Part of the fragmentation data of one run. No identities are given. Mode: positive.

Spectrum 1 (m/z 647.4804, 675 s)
442.2250=15
397.2864=17
377.2427=18
333.1904=19
327.2920=17
315.1707=18
265.0729=14
256.1301=14
253.1148=22
251.1091=64
241.1976=19
239.1066=15
237.1280=14
236.0752=21
233.0970=21
228.1289=18
227.1200=34
227.1019=39
226.0924=27
225.0908=100
223.1108=14
221.0994=23
213.1660=15
213.1018=18
211.1135=19
211.0733=15
208.0910=14
206.2087=15
203.1807=27
202.1695=15
201.1720=16
199.0762=16
197.0926=16
191.1779=14
187.0720=43
183.0803=22

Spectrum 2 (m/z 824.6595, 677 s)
822.6349=2
822.5719=2
822.3618=3
821.9856=2
821.7225=1
814.7039=2
778.6238=2
671.4225=2
658.4399=1
594.3741=1
551.4272=2
487.2076=2
453.2019=2
447.2990=2
420.3607=2
396.3379=2
393.0725=2
319.2612=2
310.2345=2
309.2693=3
308.2678=19
308.2253=2
307.2633=100
305.2486=3
299.2525=3
291.2737=2
289.2512=2
283.1796=2
277.1778=2
251.1980=1
238.1558=2
223.1710=2
216.0518=2
211.0728=2

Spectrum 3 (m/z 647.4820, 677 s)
647.4783=18
577.4733=11
576.4594=11
523.3589=10
375.2400=9
317.1553=8
289.1627=11
277.1214=9
271.2396=8
266.1286=9
265.1281=13
261.1247=10
255.2166=8
252.1082=10
251.1073=39
239.1268=12
239.1038=17
233.1029=22
228.1096=15
227.1108=36
226.0953=12
225.0911=100
221.0867=10
215.1733=16
213.1605=9
213.0851=12
211.1163=13
208.0856=10
207.0831=8
197.0963=17
197.0571=12
189.1635=11
187.0756=35
185.1327=12
183.0833=13
179.0815=9

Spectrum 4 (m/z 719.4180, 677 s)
719.4191=100
717.6872=4
717.5739=6
717.5056=3
716.6002=3
702.4260=3
701.4052=3
700.4835=4
699.4512=4
698.4562=7
638.4172=3
620.3770=8
607.3735=4
603.5251=3
593.5358=3
575.5056=3
575.4498=3
558.2854=3
551.3236=5
540.2998=4
510.3000=3
480.2675=6
477.2677=4
466.2323=3
462.3112=4
461.1997=3
459.3270=8
453.2035=3
437.3293=3
434.3745=4
423.4201=4
383.2073=4
354.0847=4
314.1909=4
282.0429=3
245.1367=4

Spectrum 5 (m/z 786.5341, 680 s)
784.6702=4
784.5640=7
784.1641=6
783.8596=4
783.5132=4
783.4709=4
727.4263=4
669.4149=5
664.8175=4
664.4541=11
663.4510=25
650.3624=3
611.2800=4
609.4010=12
608.3935=29
607.5496=4
607.3932=79
607.3363=4
553.3257=9
552.3327=37
551.3239=100
528.3484=4
497.2722=7
496.2633=13
495.2667=49
487.3263=6
473.3063=5
463.0992=4
440.2018=5
439.2532=4
439.1925=5
335.1914=4
323.2941=4
308.2667=10
233.1750=6
184.0696=5

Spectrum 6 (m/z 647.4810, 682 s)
647.4799=13
454.2785=5
317.1931=5
307.1694=9
291.1363=7
279.1391=9
275.1421=5
265.1234=14
257.2264=10
253.1224=8
252.1110=10
251.1074=61
239.1084=22
237.1276=9
236.0916=8
235.1119=8
227.1033=42
226.0950=23
225.0920=100
224.0808=9
223.1135=14
223.0743=8
222.1021=11
221.0981=12
215.1852=6
212.0796=8
211.0765=16
207.0798=6
201.0914=6
199.0740=10
197.0975=19
193.1084=9
189.1624=9
187.1473=6
187.0753=37
183.0815=17

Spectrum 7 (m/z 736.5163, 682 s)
736.5128=100
733.5995=2
733.4705=1
703.4725=1
695.5201=1
694.5552=2
694.5129=2
691.3590=1
649.5245=1
648.4976=2
609.4724=1
607.4624=1
588.4999=1
581.2955=1
559.1761=1
551.3351=1
523.4999=1
496.3147=2
495.3033=1
494.2803=2
484.2754=1
471.1564=1
466.2646=6
381.2540=1
368.3550=1
363.2409=1
328.2255=1
319.2745=2
306.2685=1
305.2427=2
261.1514=1
224.0360=2
222.0571=1
186.0011=1
185.0083=2
184.0036=12

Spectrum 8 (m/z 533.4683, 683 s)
531.5173=3
504.5324=7
446.2878=8
431.3496=5
426.1873=11
383.2066=10
369.3249=10
282.2768=100
281.3031=13
240.1629=14

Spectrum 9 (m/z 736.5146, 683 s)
736.5148=100
733.6455=1
718.4944=1
703.4921=1
694.5028=2
658.9088=1
649.4962=2
648.4981=3
633.4893=1
608.4730=1
607.4762=2
607.3922=1
512.3020=1
496.2933=1
495.2975=2
494.2891=6
480.2762=1
467.2761=2
466.2709=3
453.3861=1
364.3409=1
336.2164=1
320.2546=1
311.2933=1
308.2822=1
307.2652=3
305.2448=1
305.0920=1
303.0654=1
271.1136=1
226.0321=1
224.0362=2
219.0867=1
186.0016=3
185.0061=2
184.0051=15

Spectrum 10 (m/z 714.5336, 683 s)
712.9960=11
712.6459=10
712.4542=29
699.4620=13
698.4384=48
697.4288=57
638.4346=10
620.3872=13
619.3858=30
617.5165=13
594.3687=29
593.3752=25
585.5312=12
571.2938=26
557.2758=23
493.3832=11
489.3180=10
479.2351=16
471.1601=11
467.2308=15
447.2831=10
432.1429=14
431.1600=10
402.2107=13
385.2759=10
353.0926=12
327.2867=16
327.0825=19
318.1126=10
299.2557=12
271.1767=15
241.1538=10
204.0675=10
202.0533=100
192.0680=11
174.0642=10

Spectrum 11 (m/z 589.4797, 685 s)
589.4748=100
587.5836=16
587.5430=27
587.4510=19
586.5356=14
574.4861=5
464.3011=14
340.2731=13
319.3366=11
314.2596=11
275.2151=18
262.1076=12
257.2269=15
257.1060=16
241.8210=9
239.1011=19
191.1411=23
167.9922=16

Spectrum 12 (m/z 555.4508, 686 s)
555.4532=100
553.4492=7
553.3344=7
538.4071=6
489.4774=5
471.2566=4
468.4215=5
466.3781=6
419.1035=4
417.3112=4
416.2938=12
415.2978=52
409.2564=9
403.2841=4
403.1749=5
402.2825=5
401.2740=17
389.2965=3
356.0686=5
355.0723=7
323.1483=7
299.0602=8
295.1618=5
289.0016=8
275.1414=8
268.9829=9
267.0001=9
261.1221=27
227.0220=9
225.0437=8
223.0620=11
195.1296=6

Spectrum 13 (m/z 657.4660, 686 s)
655.6023=6
655.4843=7
655.4243=14
654.5880=8
654.4913=15
654.3549=6
616.8243=5
612.5342=7
591.4852=15
590.4827=39
589.6587=7
589.4772=100
580.7986=6
555.3252=7
542.3248=11
521.3019=6
493.3315=6
487.4148=5
423.2541=8
363.2444=9
359.3389=9
351.3181=9
335.2501=6
332.2847=8
325.1732=10
322.1929=9
321.2390=5
320.9687=6
317.0356=6
291.2256=6
289.1203=7
260.0968=8
251.1254=7
241.0696=8
218.1038=11
167.9924=11

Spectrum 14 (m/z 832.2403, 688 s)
830.6180=68
829.6165=100
695.4744=6
670.4185=6
669.4198=7
503.1012=7
471.2513=7
432.0817=5
431.1513=6
429.0919=6
416.0345=6
415.0371=23
400.9857=6
373.0911=5
360.0330=13
359.0477=9
359.0281=11
357.0705=13
356.0739=33
355.0709=87
344.9725=8
343.0189=7
341.0155=9
317.1185=8
312.9899=6
301.0645=7
299.0622=60
296.1144=9
285.0130=11
281.0489=11
255.2335=9
241.0951=13
239.0963=16
225.0400=10
221.0834=14
217.1039=6

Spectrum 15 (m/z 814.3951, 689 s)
812.5987=4
812.5613=4
810.6719=4
795.5333=4
773.4673=5
662.4646=4
650.4243=6
649.4142=11
648.4061=37
647.4114=100
589.5010=5
587.4432=4
571.3658=5
561.3165=4
533.2961=4
512.3922=4
502.2073=4
500.2711=4
482.4303=4
480.4220=12
424.3561=4
387.1537=6
320.1207=6
318.1203=5
317.1167=33
316.1098=4
307.1211=6
293.2482=4
289.0820=5
285.1447=5
283.1325=7
269.0557=4
263.0783=4
255.0903=4
216.1619=4
205.9986=4

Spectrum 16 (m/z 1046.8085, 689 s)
1046.8032=18
1043.6945=3
1042.7041=2
774.4664=2
759.0392=3
710.3071=2
675.5670=4
557.2739=3
506.4604=2
482.3637=2
441.3519=4
439.3375=3
398.3289=3
395.3138=4
354.3009=3
352.2964=3
351.2951=3
347.2510=2
335.2954=2
333.3128=2
331.2647=2
313.1924=2
311.2903=2
310.2849=25
309.2789=100
309.2308=3
308.2679=30
307.2649=82
305.2693=2
295.2390=2
291.2638=3
290.2509=2
289.2577=2
273.2556=2
263.2367=2
251.2033=3

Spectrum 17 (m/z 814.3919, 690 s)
812.5908=5
811.5237=5
796.3824=4
706.5092=6
679.3776=5
652.4360=5
649.4050=11
648.4094=45
647.4069=100
630.4053=7
629.3953=4
591.3394=3
551.4217=4
535.4870=4
513.4036=5
512.3878=5
492.2375=4
480.4189=14
477.7935=4
456.3251=5
454.2116=4
414.3939=4
409.2410=4
371.2383=4
367.1871=5
361.1369=4
319.1436=4
318.1166=13
317.1141=30
314.0829=4
295.0814=5
285.1413=5
283.1217=6
279.0964=4
255.2045=3
193.1199=5

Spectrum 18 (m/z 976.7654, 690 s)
975.1931=3
974.1183=3
972.7025=3
896.6592=2
895.1276=3
768.3732=3
699.5395=2
599.3757=3
465.3640=3
461.3653=3
452.0914=2
439.3820=3
371.3221=2
351.3123=2
351.2856=4
337.1867=2
327.2877=6
327.1813=2
309.2781=12
309.1946=4
308.2658=14
307.2635=100
305.2419=2
291.2640=4
289.2504=4
285.2773=3
284.2695=44
283.3059=2
283.2641=99
282.2723=3
281.2500=7
271.2938=3
261.2282=2
251.2030=5
239.2351=2
203.1196=3

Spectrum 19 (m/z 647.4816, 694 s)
645.5803=4
645.4275=7
644.6107=5
625.5999=7
589.4650=4
579.4794=10
578.5110=16
578.4739=35
577.4776=100
576.4701=4
557.4294=5
540.3366=5
524.2878=5
523.2897=11
510.3517=4
496.3276=4
466.1919=5
453.2168=4
397.1504=5
376.1868=5
375.2323=5
356.2018=7
342.2079=6
319.1628=7
251.1136=4
247.1237=7
239.0010=7
225.0891=4
223.1076=7
215.1802=9
211.1060=6
211.0612=7
194.0685=4
189.0190=7
187.0864=12
187.0141=6

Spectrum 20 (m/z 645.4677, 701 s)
643.5784=13
643.4105=9
642.6154=9
587.5522=4
587.0430=4
581.8234=4
578.4838=54
577.4824=100
570.3915=7
566.4292=12
549.3333=8
481.3667=11
453.3969=8
437.2480=11
332.6582=13
327.7873=6
307.1662=6
265.1158=9
262.0890=8
225.1256=7
209.1026=13
201.0364=11

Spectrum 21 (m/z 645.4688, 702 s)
643.1234=7
642.5148=6
599.6514=8
599.5910=8
596.4840=7
578.4858=32
578.2322=5
577.4776=100
573.4783=5
569.3148=5
495.2762=5
478.2488=9
360.2295=9
351.3255=11
321.1748=11
311.1662=9
300.2354=11
293.1552=7
251.1098=8

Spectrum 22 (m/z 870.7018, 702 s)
868.6373=2
867.8749=2
867.7007=2
866.5923=2
837.4883=2
801.4429=2
705.5863=2
701.5819=2
657.4945=2
592.2636=2
591.2604=10
573.4324=2
552.2625=2
534.4608=2
439.2493=2
425.3629=2
408.2034=2
371.1972=4
370.1160=3
351.3226=2
351.2828=2
348.0517=2
335.2899=2
311.2821=4
311.1455=2
310.3789=2
310.2812=9
309.2792=99
308.2593=9
307.2631=100
291.2735=2
275.0851=3
245.1622=3
237.0713=2
229.0989=3
217.1988=2

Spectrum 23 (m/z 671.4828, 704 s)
669.5737=7
669.4407=10
668.5930=5
668.4156=6
653.5640=6
635.3825=6
630.4733=7
629.4697=13
615.5991=9
613.5110=3
606.5012=5
605.5634=5
605.5026=13
604.5727=4
604.4935=8
603.4969=100
601.5061=5
593.3844=7
553.4565=6
507.4413=5
503.3130=15
489.2959=8
441.0464=8
430.3046=8
422.3554=9
386.1937=8
364.9796=9
317.0771=5
291.0985=14
277.2677=8
275.1553=6
268.1783=7
261.2197=11
244.0761=9
187.1203=11

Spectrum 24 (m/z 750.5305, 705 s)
750.5333=100
748.5644=2
747.4943=2
736.5073=3
716.7950=3
715.4996=2
711.3907=2
708.5045=3
686.4380=2
621.4902=3
611.4969=2
579.5270=2
563.4890=2
547.0942=2
495.3063=2
494.2946=5
480.2734=7
453.2019=2
386.2433=3
380.2399=2
319.1317=2
318.1178=2
305.2349=2
301.1564=2
299.2535=2
294.2565=2
283.2570=3
283.1802=2
279.2334=2
275.2361=2
242.0498=5
235.1155=2
201.1960=3
199.1520=3
185.0034=2
184.0046=10

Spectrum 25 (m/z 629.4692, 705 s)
629.4669=100
627.4561=7
626.5672=6
590.9923=5
580.0141=6
563.3692=5
544.4009=4
525.4702=5
491.3127=4
490.3203=24
489.3134=39
483.3932=6
459.2434=4
444.3593=4
433.2490=6
430.0935=5
376.0792=4
373.0785=5
356.3292=6
355.0675=5
354.2221=5
349.1652=6
346.0324=5
327.2406=5
319.2282=6
298.2818=4
293.0942=8
286.0056=4
269.0185=6
266.1965=6
265.1943=14
261.1177=4
227.0217=3
225.0380=6
223.0595=5
216.0550=6

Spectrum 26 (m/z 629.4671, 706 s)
629.4664=100
627.5549=8
627.4298=5
626.5223=5
613.5039=4
574.4190=8
568.3187=4
544.4515=4
527.3745=4
505.7204=4
492.3385=5
491.2948=6
490.3181=22
489.3123=47
455.9578=4
443.2728=4
434.2595=4
433.2665=5
423.2973=5
420.2370=4
406.2102=4
371.1048=5
355.0722=8
349.1471=11
303.0267=4
300.0570=7
286.0143=4
285.2493=5
285.0122=7
268.1858=7
266.9927=4
265.1942=19
264.1554=6
225.0444=5
209.1317=5
168.9974=5

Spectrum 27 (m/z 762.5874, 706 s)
762.5898=100
760.5271=5
759.6096=4
706.6436=9
677.3781=3
663.3827=3
650.4608=31
622.4984=4
607.4754=6
606.4827=4
578.5121=4
575.5045=3
539.3202=5
538.3506=5
521.4766=3
518.3460=4
492.3347=5
474.3204=4
449.1925=4
418.2542=4
400.9800=4
400.2528=4
395.9079=4
390.1916=4
380.2004=3
369.2690=4
366.3322=4
365.1552=5
362.2137=4
325.2719=3
283.2566=4
198.9716=4
197.1283=6
195.0698=4
191.1457=4
185.0761=4

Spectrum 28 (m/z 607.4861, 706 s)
605.5232=20
605.4568=8
604.5852=5
604.4214=7
591.5468=10
591.3772=12
579.4824=6
573.4981=16
573.3241=8
571.4398=11
562.4586=8
559.4370=11
534.4671=8
518.4248=5
506.4127=6
465.3603=8
439.1412=10
415.2475=12
413.2665=9
354.3341=7
353.2789=11
340.3320=12
327.2401=10
289.1148=8
287.1661=8
272.1110=28
271.1097=100
233.1085=12
233.0519=15
220.1052=13
216.0551=14
215.0459=84
213.2440=6

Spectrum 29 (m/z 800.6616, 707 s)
798.8242=5
798.5626=7
789.2675=6
788.4865=18
787.4807=52
766.5162=7
745.4117=6
709.4353=20
684.4317=14
683.4234=92
630.3751=5
607.4189=5
605.3898=9
579.3839=4
577.3748=8
571.4604=5
558.2711=7
557.2878=10
453.2184=5
431.1383=4
310.2855=5
309.2803=8
308.2789=8
307.3141=4
307.2652=100
287.2341=4
284.2644=12
284.1404=4
283.2638=96
282.2474=10
281.2541=7
269.2231=4
259.2091=8
245.1108=5
223.1658=4
191.1052=5

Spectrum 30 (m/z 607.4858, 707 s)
605.5558=6
605.5109=19
605.3913=7
604.5774=4
604.5103=6
604.4630=3
590.5574=7
587.4147=6
538.9942=12
521.4713=7
518.4858=10
441.1308=7
440.1664=11
440.1219=5
439.2285=8
387.3471=6
387.2793=11
360.2222=6
355.2158=10
353.2409=5
351.3019=5
305.2524=7
290.1297=8
289.1185=8
283.2591=6
273.1115=4
271.1108=98
261.0731=6
259.2363=8
247.2133=6
239.1000=8
229.0603=7
217.0620=9
216.0472=16
215.0490=100
187.0180=17

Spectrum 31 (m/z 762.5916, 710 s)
762.5897=100
760.6164=5
760.5557=3
759.6049=4
732.4946=4
726.6067=4
708.4462=7
706.6294=5
703.4747=3
651.4566=5
650.4545=19
636.9136=3
625.5111=4
606.4767=4
598.8799=4
578.5363=4
575.5117=3
549.4899=3
532.3466=5
495.3736=5
478.3822=3
428.3492=7
403.2704=3
382.2212=6
372.1834=4
370.2462=3
327.0908=5
316.1941=3
289.1353=4
288.1234=3
239.1149=4
232.0990=4
201.0277=4
184.0953=4
184.0788=5
175.1454=4

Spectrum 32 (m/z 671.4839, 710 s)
669.7003=15
669.5779=21
668.6622=12
656.4660=12
654.3887=9
651.4863=10
637.5370=10
629.4655=13
610.1636=9
604.4940=91
603.4996=100
569.3904=13
540.1938=11
535.4610=12
490.3139=10
485.3711=9
450.2252=15
402.2880=16
401.2563=11
393.3090=9
371.2368=15
349.2296=15
347.2682=16
334.2926=12
333.1038=16
325.2703=16
313.7953=9
303.1793=11
299.2617=11
291.2437=10
283.2569=13
262.0731=12
246.1033=18
243.2262=16
216.1758=12
216.1247=14

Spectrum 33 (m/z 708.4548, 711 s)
708.4541=100
706.8105=8
706.4850=33
706.1492=10
705.8077=5
705.6422=7
705.6025=7
688.5468=7
665.4063=8
592.4968=9
591.4965=14
591.3690=6
570.4959=8
557.4532=8
551.5245=5
535.4816=7
466.2314=8
454.3249=9
444.3095=5
433.2722=7
401.2089=12
375.0998=6
359.0300=6
356.0728=8
353.2748=6
331.1473=7
325.2166=8
320.2298=5
300.1989=6
287.1967=13
268.9959=5
239.0957=5
207.1208=15
185.9913=5
177.1297=5
168.0894=7

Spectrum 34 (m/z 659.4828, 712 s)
659.4879=3
657.5494=2
656.6346=5
629.6278=4
605.5089=3
603.4938=7
600.4946=5
593.7215=2
593.6180=2
593.5093=20
592.4957=44
591.4935=100
591.2998=6
547.6951=2
456.2896=3
418.2596=4
410.1776=4
377.2451=4
360.9771=5
329.1936=3
301.2310=8
287.1928=3
279.0836=4
265.1128=5
204.1412=6
201.0336=12

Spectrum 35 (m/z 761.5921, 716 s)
761.5940=100
759.6538=14
759.4507=6
756.9817=9
744.6237=5
704.6248=6
700.1789=8
699.6608=6
681.3625=5
679.4672=4
662.3033=8
651.5080=8
650.4543=7
639.5083=7
603.4747=6
592.4978=11
591.4976=11
590.4834=5
587.4965=4
573.3618=7
523.3409=6
489.0553=5
439.1974=5
415.2123=6
375.1920=5
363.2144=6
355.3033=6
340.3359=5
289.0770=7
266.0157=5
254.1512=8
243.1179=5
225.0946=4
201.0326=7
190.9720=8
184.0751=25

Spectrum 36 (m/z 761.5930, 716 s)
761.5897=100
759.6434=14
759.4938=10
758.5956=9
757.6115=8
746.5568=9
744.9943=8
741.4289=9
678.3682=8
677.3773=8
670.4586=12
597.3054=8
594.7648=13
593.4969=9
592.4907=9
591.5020=20
555.3586=8
547.4857=11
496.3393=9
483.3603=9
458.1478=9
449.2880=9
423.3586=10
384.1637=9
377.1351=9
373.2086=17
366.3051=8
322.2448=8
308.2960=8
299.2680=8
299.0616=8
289.0885=24
283.2443=8
232.1027=10
197.0396=14
184.0714=14

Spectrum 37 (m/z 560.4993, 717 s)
560.5074=100
558.5720=15
542.4899=12
501.0060=8
499.3166=18
476.4440=15
459.2465=11
436.9494=15
427.2567=12
413.1710=7
381.2760=15
320.1294=11
303.0454=11
279.2230=11

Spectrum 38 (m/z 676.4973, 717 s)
676.5054=5
674.6252=7
674.5355=10
673.5792=4
673.5324=5
663.4512=13
620.5446=4
619.5427=41
618.5414=100
613.1745=4
607.3934=5
579.3577=5
579.3165=5
565.3357=5
551.3365=4
537.3059=4
536.4836=16
535.4708=39
510.2831=5
497.2813=7
426.1964=5
424.1884=5
388.1859=6
377.3282=6
348.2863=6
339.2679=6
312.2680=4
310.2157=6
299.2556=11
290.1551=8
282.2769=5
241.0535=6
231.2258=7
225.2186=5
200.1575=8
179.1391=5

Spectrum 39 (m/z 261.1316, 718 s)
261.1327=100
184.0959=31
176.1399=14

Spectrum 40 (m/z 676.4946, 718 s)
674.6028=6
673.5361=8
663.4479=16
634.4045=7
620.5460=8
619.5477=47
618.5444=100
607.3860=16
559.3459=6
551.3267=6
539.3290=6
538.3240=8
537.3099=18
536.5252=6
536.4671=27
535.4731=49
523.4811=6
512.3650=10
495.2852=9
486.0782=6
469.2575=6
467.3371=6
451.3475=6
376.3204=8
359.3021=7
353.2629=6
348.2710=10
326.3071=10
319.2061=12
311.2863=8
299.2574=27
268.2688=6
261.1364=6
257.2208=6
207.2206=7
201.0214=6

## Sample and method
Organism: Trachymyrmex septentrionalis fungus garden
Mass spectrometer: maXis
Method: C18 reversed phase, ESI, maXis Q-TOF
Material: fungus garden
Extract: dichloromethane/methanol
Data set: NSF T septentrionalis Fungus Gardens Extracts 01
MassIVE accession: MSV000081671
